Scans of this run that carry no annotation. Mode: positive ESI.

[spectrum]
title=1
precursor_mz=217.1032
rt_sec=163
m/z	int
217.103	100
109.097	27
120.949	26
129.049	24
201.112	23
173.054	20
159.053	19
191.016	19
146.833	17
151.939	15

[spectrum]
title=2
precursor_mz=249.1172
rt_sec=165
m/z	int
249.117	100
227.104	21
162.068	11
205.090	10
219.069	9
189.046	8
237.066	8
193.074	8
217.146	8
201.049	8
123.130	7
138.909	7
230.033	7
199.022	7
213.114	7
117.087	7
134.019	7
163.031	6
206.100	6
207.060	6
132.099	6
190.039	6
124.087	6
107.082	6
233.070	6
233.128	6
183.083	5
161.065	5

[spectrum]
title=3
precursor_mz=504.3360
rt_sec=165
m/z	int
504.338	100
137.095	56
300.678	55
375.103	52
415.182	52
193.071	46
459.264	44
163.080	40
145.060	38
202.056	37
240.161	37
261.058	36
416.845	36
501.340	35
219.116	34
367.085	31
345.131	29
173.083	28
409.064	28
370.356	27
415.251	20
487.057	20
425.116	18
187.113	13
368.053	5

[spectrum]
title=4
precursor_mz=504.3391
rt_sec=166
m/z	int
504.332	100
153.054	44
340.098	43
402.936	41
316.138	39
317.069	39
131.051	38
303.736	38
395.288	36
460.284	35
267.154	33
457.138	33
267.121	32
501.162	31
201.054	30
411.150	30
301.116	28
307.109	28
355.133	27
459.318	25
411.892	24
461.168	24
191.968	24
269.166	24
272.125	24
287.159	22
373.162	21
486.036	21

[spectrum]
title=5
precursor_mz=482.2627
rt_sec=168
m/z	int
267.155	100
185.049	68
465.347	67
249.102	63
269.097	60
385.937	60
239.086	58
428.154	55
364.071	54
421.227	48
115.112	47
331.110	47
320.134	46
157.069	44
268.162	43
307.095	43
270.086	39
220.053	38
277.099	38
167.069	37
342.069	37
465.262	37
480.238	32
388.115	31
168.831	29
303.989	26
213.111	24
336.070	17

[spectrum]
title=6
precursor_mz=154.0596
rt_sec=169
m/z	int
154.061	100
127.036	89
127.076	23
141.052	20
101.937	19
109.068	19
111.079	18
110.040	16
93.070	15
151.034	11
107.047	9

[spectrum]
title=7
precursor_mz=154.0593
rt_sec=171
m/z	int
127.075	100
154.059	99
82.044	50
121.043	46
91.051	32
113.069	31
127.092	30
127.034	26
129.031	24
141.047	17
125.143	9

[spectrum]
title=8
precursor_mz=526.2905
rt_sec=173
m/z	int
526.288	100
279.132	80
280.132	45
274.106	38
267.157	36
311.189	36
303.248	33
284.102	32
327.046	30
101.062	29
116.069	29
271.121	29
268.117	28
331.107	26
523.341	26
133.084	26
191.134	26
281.141	26
140.074	25
210.080	25
337.109	25
345.191	25
473.012	25
291.104	23
371.053	19
301.157	17
382.213	17
515.829	17

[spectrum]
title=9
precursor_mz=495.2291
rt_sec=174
m/z	int
279.133	100
262.106	31
280.129	22
239.098	15
251.111	15
335.081	14
209.001	13
296.115	13
169.058	12
221.065	12
238.117	12
296.138	12
234.130	12
303.130	12
279.202	11
154.187	11
132.100	11
148.064	10
203.109	10
297.143	10
122.986	9
263.128	9
289.895	9
297.166	9
479.028	9
271.113	9
298.136	9
233.134	8

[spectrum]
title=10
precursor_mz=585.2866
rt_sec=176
m/z	int
585.286	100
330.167	15
257.153	13
129.065	13
325.184	13
420.959	13
329.218	12
251.112	12
410.764	11
583.265	11
583.296	10
259.064	10
337.090	10
551.123	10
353.035	9
267.154	9
301.113	9
453.051	9
339.146	9
526.284	9
191.088	9
525.222	9
328.198	8
524.243	8
169.041	8
192.078	8
244.966	8
328.069	8

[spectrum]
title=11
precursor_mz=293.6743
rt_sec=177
m/z	int
139.050	100
133.011	87
151.037	74
210.115	72
89.061	68
254.138	68
97.102	67
133.085	66
285.161	66
265.157	62
239.161	58
157.119	55
219.096	54
252.983	54
125.023	53
109.103	52
111.083	52
269.124	51
129.139	50
207.152	50
188.107	47
101.058	44
277.116	43
230.154	39
254.088	39
237.081	36
276.121	33
272.966	29

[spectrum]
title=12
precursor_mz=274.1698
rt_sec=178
m/z	int
274.169	100
102.067	49
240.121	43
115.114	35
211.131	34
197.117	33
250.954	31
227.871	29
216.032	29
89.053	27
109.026	27
133.089	22
197.136	15

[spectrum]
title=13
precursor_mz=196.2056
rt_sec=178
m/z	int
196.206	100
140.010	10
123.119	10
114.127	8
118.087	8
77.048	8
115.131	8
95.083	8
153.089	7
123.083	7

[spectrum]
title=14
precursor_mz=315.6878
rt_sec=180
m/z	int
89.060	100
133.086	69
307.678	69
166.092	60
307.177	59
177.116	39
188.104	39
232.128	34
307.172	34
135.091	31
189.044	29
221.142	28
218.120	26
283.174	26
210.117	26
296.679	24
144.073	24
102.073	23
183.081	21
213.088	21
293.146	21
270.083	21
215.059	20
280.159	20
298.160	19
200.128	19
218.995	19
222.979	18

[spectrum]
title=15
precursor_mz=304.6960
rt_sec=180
m/z	int
162.021	100
133.087	87
89.060	76
296.183	52
199.120	39
221.133	38
116.019	31
290.141	29
155.101	28
188.096	28
144.073	26
210.121	23
214.899	23
118.096	23
285.175	23
177.114	22
263.024	22
283.182	22
134.092	21
179.050	21
175.098	20
230.115	20
296.683	20
187.112	19
267.987	19
130.044	18
87.102	18
143.999	17

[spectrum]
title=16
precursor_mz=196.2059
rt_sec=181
m/z	int
196.206	100
114.107	12
179.110	11
148.054	11
151.918	10
133.088	9
152.114	8
180.107	8
191.118	8
179.074	6
177.121	4
114.856	2

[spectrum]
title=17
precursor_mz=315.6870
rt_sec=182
m/z	int
133.086	100
166.090	96
177.109	76
89.060	76
188.101	62
307.177	58
144.078	43
232.129	43
293.150	42
210.113	40
175.095	40
278.116	39
279.138	38
118.087	36
233.073	36
257.094	35
211.078	35
310.214	35
151.078	34
239.155	34
303.120	34
124.998	33
109.065	33
307.675	33
284.179	32
291.976	32
149.057	32
161.096	31

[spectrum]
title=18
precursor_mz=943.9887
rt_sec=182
m/z	int
943.995	100
846.870	23
780.229	21
338.973	21
579.033	20
817.198	20
467.168	20
553.135	20
396.205	19
294.932	19
766.024	19
161.065	18
267.154	18
917.296	18
265.137	17
534.225	17
567.160	17
899.311	17
696.059	17
548.233	16
678.000	16
693.905	16
841.458	16
220.277	15
525.258	15
538.018	15
550.893	15
395.897	15

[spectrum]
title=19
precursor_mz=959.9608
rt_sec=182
m/z	int
959.957	100
199.041	37
635.609	37
549.224	37
450.895	34
743.480	34
920.242	34
952.536	32
140.041	32
369.232	32
755.070	32
694.770	31
380.462	30
534.960	30
445.151	29
527.246	29
744.066	29
528.671	28
548.220	28
837.111	27
435.147	26
547.221	26
453.960	25
524.074	25
957.969	25
671.067	25
740.062	25
923.181	25

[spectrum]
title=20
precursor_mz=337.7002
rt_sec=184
m/z	int
188.105	100
133.085	91
166.092	50
210.120	49
144.074	42
329.186	40
329.696	37
330.189	35
177.116	34
318.706	33
89.060	30
232.129	29
199.120	24
233.064	23
111.078	23
173.076	21
219.113	21
254.143	21
319.200	21
239.979	20
309.200	20
267.076	19
318.189	19
283.175	19
288.151	18
125.096	18
229.100	18
287.156	18

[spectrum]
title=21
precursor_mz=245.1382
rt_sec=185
m/z	int
125.096	100
227.124	53
184.056	44
228.126	37
171.102	32
227.157	31
189.112	30
243.155	29
210.020	28
223.089	28
145.003	26
229.115	25
192.111	24
213.907	20
173.131	18
97.092	13
229.949	10

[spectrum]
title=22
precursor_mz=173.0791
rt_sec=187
m/z	int
173.080	100
127.112	39
128.128	34
114.061	32
156.074	31
157.092	31
135.098	30
127.051	28
109.064	27
112.086	26
155.072	25
150.011	24
155.033	24
149.939	22
155.100	7

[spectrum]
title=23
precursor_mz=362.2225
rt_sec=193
m/z	int
89.059	100
185.154	61
133.086	58
177.110	49
164.105	41
155.094	39
102.071	25
265.166	24
360.195	22
164.084	20
177.136	19
134.090	18
207.066	18
134.040	18
173.114	18
113.054	18
131.069	18
158.062	17
169.126	16
238.034	16
249.181	16
200.151	16
345.180	16
345.143	15
115.078	15
162.069	15
217.087	15
360.258	15

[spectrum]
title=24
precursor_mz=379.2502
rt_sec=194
m/z	int
133.089	100
362.215	100
227.070	78
166.089	75
331.212	71
210.115	69
177.105	67
370.724	63
362.749	59
188.096	54
107.090	53
235.093	52
373.216	52
221.136	51
337.106	51
362.253	49
193.002	47
259.106	46
327.198	46
363.336	45
89.061	42
261.145	40
209.050	39
195.118	39
223.879	39
124.084	38
199.129	36
254.138	36

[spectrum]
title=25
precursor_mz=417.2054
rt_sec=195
m/z	int
303.104	100
200.093	34
205.083	32
304.100	32
417.211	32
121.113	26
309.071	24
142.090	23
211.055	22
249.991	22
208.241	21
242.050	20
97.006	20
415.098	19
225.112	19
367.112	19
139.038	18
167.067	18
284.961	18
257.091	18
399.200	18
217.082	17
220.029	17
293.173	17
415.256	16
263.089	15
273.183	15
400.188	15

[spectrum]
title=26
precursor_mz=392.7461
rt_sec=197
m/z	int
133.087	100
384.237	69
113.131	45
199.123	45
177.111	44
155.098	43
164.931	43
162.041	42
340.208	41
249.106	41
336.117	41
102.069	40
339.974	39
243.155	37
289.174	37
391.200	37
384.744	36
89.076	36
164.102	36
248.946	34
262.164	33
286.981	33
331.089	31
195.124	30
264.015	30
89.057	29
279.155	29
390.705	29

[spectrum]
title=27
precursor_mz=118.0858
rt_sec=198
m/z	int
118.086	100
90.058	10

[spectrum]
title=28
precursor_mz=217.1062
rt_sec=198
m/z	int
217.107	100
154.966	24
176.981	23
148.124	21
112.051	19
155.063	18
133.068	18
189.128	17
199.996	15
172.094	14
180.150	14
111.045	12
137.093	11
181.982	11
158.152	9
178.999	7
173.081	4
214.076	4

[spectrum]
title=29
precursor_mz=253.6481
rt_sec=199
m/z	int
162.020	100
144.012	95
202.141	62
245.125	53
164.140	50
167.141	49
139.116	46
76.039	44
116.018	43
209.119	43
125.027	42
77.043	40
140.991	40
219.119	40
123.079	39
165.092	37
211.012	33
221.817	33
101.062	32
237.139	29
244.152	29
238.132	28
230.139	27
237.182	26
184.215	26
209.010	24

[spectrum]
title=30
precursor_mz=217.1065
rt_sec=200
m/z	int
217.105	100
97.063	19
206.903	18
211.050	17
173.076	16
156.079	14
151.979	13
172.042	13
199.131	12
174.089	11
181.088	11
123.114	11
155.073	9
185.071	6
121.093	6

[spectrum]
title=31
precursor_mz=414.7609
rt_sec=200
m/z	int
303.100	100
208.054	56
265.170	56
368.229	56
176.036	52
273.120	52
233.085	51
273.081	51
412.207	51
149.096	50
325.148	49
221.139	48
267.099	48
234.081	46
362.257	46
379.211	45
115.037	44
240.969	44
259.180	43
354.026	42
146.068	41
215.926	41
413.209	41
304.107	40
125.032	38
353.099	38
286.884	38
395.134	37

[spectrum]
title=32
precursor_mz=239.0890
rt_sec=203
m/z	int
239.091	100
198.089	36
125.032	32
126.032	30
97.100	28
223.120	28
89.060	28
195.122	27
219.063	25
123.079	24
97.063	21

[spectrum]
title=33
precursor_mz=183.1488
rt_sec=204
m/z	int
156.140	100
161.097	98
183.152	68
141.959	54
173.070	53
106.946	51
97.966	49
125.027	49
141.863	47
119.115	44
154.062	42
159.970	42
141.846	41
155.975	41
156.116	41
122.060	40
113.965	37
160.001	30
138.963	29
109.099	28
179.982	25
157.146	23

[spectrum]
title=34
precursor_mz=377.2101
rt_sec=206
m/z	int
377.211	100
375.263	72
181.159	36
360.182	35
190.075	29
175.108	28
233.094	26
375.181	26
235.099	26
125.101	26
124.014	25
99.078	24
168.140	23
180.973	23
321.135	23
357.415	23
197.159	22
151.093	22
199.169	21
123.936	21
127.110	21
257.161	20
239.078	20
163.019	19
363.241	19
147.115	19
162.023	19
221.095	19

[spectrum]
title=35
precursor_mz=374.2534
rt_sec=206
m/z	int
374.252	100
139.050	15
153.131	14
199.171	14
171.141	14
99.079	13
107.090	13
168.171	12
83.021	11
132.102	11
292.024	10
307.068	10
181.171	10
270.910	10
199.112	9
121.100	9
195.134	9
269.081	9
372.168	8
357.219	8
213.149	8
212.125	8
339.211	8
306.156	7
135.117	7
233.085	7
297.166	7
372.233	6

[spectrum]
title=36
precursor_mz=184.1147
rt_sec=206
m/z	int
184.116	100
161.102	52
159.967	41
156.142	39
162.106	37
180.110	32
169.993	30
143.072	29
107.088	28
167.025	26
83.084	24
125.989	21
180.022	21
141.960	20
117.067	19
160.972	18
179.106	18
162.009	17
144.178	12
177.974	12

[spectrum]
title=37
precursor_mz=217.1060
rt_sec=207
m/z	int
217.104	100
168.029	25
173.078	22
111.041	22
122.108	20
191.107	20
175.024	18
163.110	18
112.055	17
188.129	14
189.090	11

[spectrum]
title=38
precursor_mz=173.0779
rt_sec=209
m/z	int
173.076	100
148.977	52
114.090	48
132.100	43
130.056	42
150.015	40
138.989	33
89.085	16

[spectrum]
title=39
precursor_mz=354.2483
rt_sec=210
m/z	int
354.251	100
173.115	41
103.075	33
203.033	29
129.091	27
258.111	27
280.182	25
129.114	25
252.193	25
295.062	24
337.218	24
337.238	24
147.107	24
295.086	24
85.062	23
201.136	23
289.069	23
261.174	23
339.233	23
293.030	22
337.120	22
131.092	22
184.088	21
211.038	21
145.907	20
246.920	20
281.081	20
135.086	19

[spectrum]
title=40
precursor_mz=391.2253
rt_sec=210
m/z	int
391.223	100
213.186	49
149.023	46
163.019	46
195.175	46
232.057	44
327.118	43
195.126	41
279.161	36
358.166	36
389.256	36
181.050	35
333.172	34
165.089	34
179.034	33
374.195	32
389.196	31
179.052	30
173.086	30
331.183	30
180.051	29
389.291	29
283.921	28
222.958	27
370.884	27
155.065	26
238.927	26
156.069	26

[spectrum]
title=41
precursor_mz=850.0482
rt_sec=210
m/z	int
808.000	100
808.994	65
850.050	50
563.964	40
360.061	33
351.188	29
428.949	29
475.146	29
509.020	29
635.975	28
270.923	28
810.019	25
711.033	24
495.110	24
658.882	24
577.341	23
213.090	23
334.690	23
471.953	23
481.947	23
561.969	22
676.010	22
245.940	21
497.262	21
510.977	21
675.969	21
676.184	21
329.113	21

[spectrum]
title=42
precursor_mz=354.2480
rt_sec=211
m/z	int
354.249	100
103.078	37
104.079	26
240.247	24
147.104	23
337.049	23
293.834	23
89.059	22
133.088	22
182.092	22
129.094	21
322.179	21
173.123	20
312.182	20
195.118	18
159.008	18
209.096	18
313.173	18
313.198	18
85.064	17
209.116	17
238.080	17
238.150	17
295.178	16
337.221	16
309.378	16
232.170	15
234.085	15

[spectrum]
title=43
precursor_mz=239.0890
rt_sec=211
m/z	int
239.091	100
133.093	31
221.098	30
177.113	27
141.092	26
155.975	25
115.065	24
179.076	21
159.006	20
176.954	14

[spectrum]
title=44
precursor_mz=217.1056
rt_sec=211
m/z	int
217.106	100
194.985	18
158.015	16
158.082	16
123.079	14
175.071	13
183.121	11
174.079	9

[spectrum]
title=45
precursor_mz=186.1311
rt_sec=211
m/z	int
163.117	100
145.103	57
143.997	48
163.087	44
89.040	43
128.098	42
134.980	39
180.015	39
146.096	39
108.061	38
127.093	37
186.132	27
125.034	26

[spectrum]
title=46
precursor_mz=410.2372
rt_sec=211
m/z	int
410.240	100
393.216	63
217.109	49
261.130	49
408.249	35
237.105	32
155.074	32
314.279	32
110.974	30
247.067	30
149.138	30
282.887	30
357.990	30
191.180	28
408.210	28
123.044	27
392.191	27
408.291	27
80.947	26
359.252	25
214.107	24
149.084	24
336.136	24
281.145	23
349.157	23
89.059	22
137.139	22
323.147	22

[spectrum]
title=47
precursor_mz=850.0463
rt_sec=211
m/z	int
808.002	100
850.051	40
543.970	40
808.114	36
805.838	34
655.961	29
183.121	28
227.924	23
271.919	23
389.158	23
791.356	22
563.953	21
658.005	21
810.885	21
595.120	20
149.023	20
221.778	20
723.037	20
727.260	20
200.154	19
248.917	19
693.989	19
327.165	18
361.976	18
410.795	18
663.057	18
299.924	18
473.112	18

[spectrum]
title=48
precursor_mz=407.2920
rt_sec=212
m/z	int
407.291	100
309.182	46
209.081	36
376.121	35
203.178	31
349.005	31
151.081	28
173.081	28
370.161	27
181.061	26
389.193	25
391.224	25
78.981	24
117.097	24
217.108	24
226.083	23
279.208	23
321.216	23
191.178	22
327.183	22
97.067	22
156.074	22
257.958	22
393.212	22
131.087	20
151.147	20
305.165	20
389.229	20

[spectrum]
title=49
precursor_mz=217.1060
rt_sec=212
m/z	int
217.104	100
212.018	31
108.045	29
155.070	26
180.019	26
160.073	24
153.000	23
175.048	22
201.121	21
199.089	18
89.059	11
173.073	8

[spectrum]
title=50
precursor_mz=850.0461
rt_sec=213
m/z	int
807.996	100
850.038	35
675.986	29
147.042	26
301.938	25
248.926	24
329.074	23
214.902	23
245.944	23
445.043	23
324.155	22
336.901	22
236.962	22
629.879	22
482.179	21
299.922	20
317.133	19
580.273	19
661.185	19
228.129	18
656.970	18
809.014	18
572.798	18
148.950	17
664.907	17
805.585	17
250.913	17
542.875	17

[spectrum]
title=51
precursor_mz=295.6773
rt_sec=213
m/z	int
212.873	100
130.088	96
164.041	94
257.247	83
195.048	82
244.167	82
261.122	82
225.090	80
275.256	76
125.092	75
111.114	73
118.007	73
132.889	73
239.090	73
191.143	72
216.116	69
281.705	66
184.075	65
209.056	65
236.928	63
225.133	62
194.978	56
236.017	54
235.132	52
99.041	51
144.011	48
279.235	46
162.020	28

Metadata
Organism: Homo sapiens
MS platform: maXis
This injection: material: skin swab, Armpit; treatment: common beauty products applied; clinical group: healthy; time: week 6; method: C18 positive ESI, maXis Q-TOF
Study: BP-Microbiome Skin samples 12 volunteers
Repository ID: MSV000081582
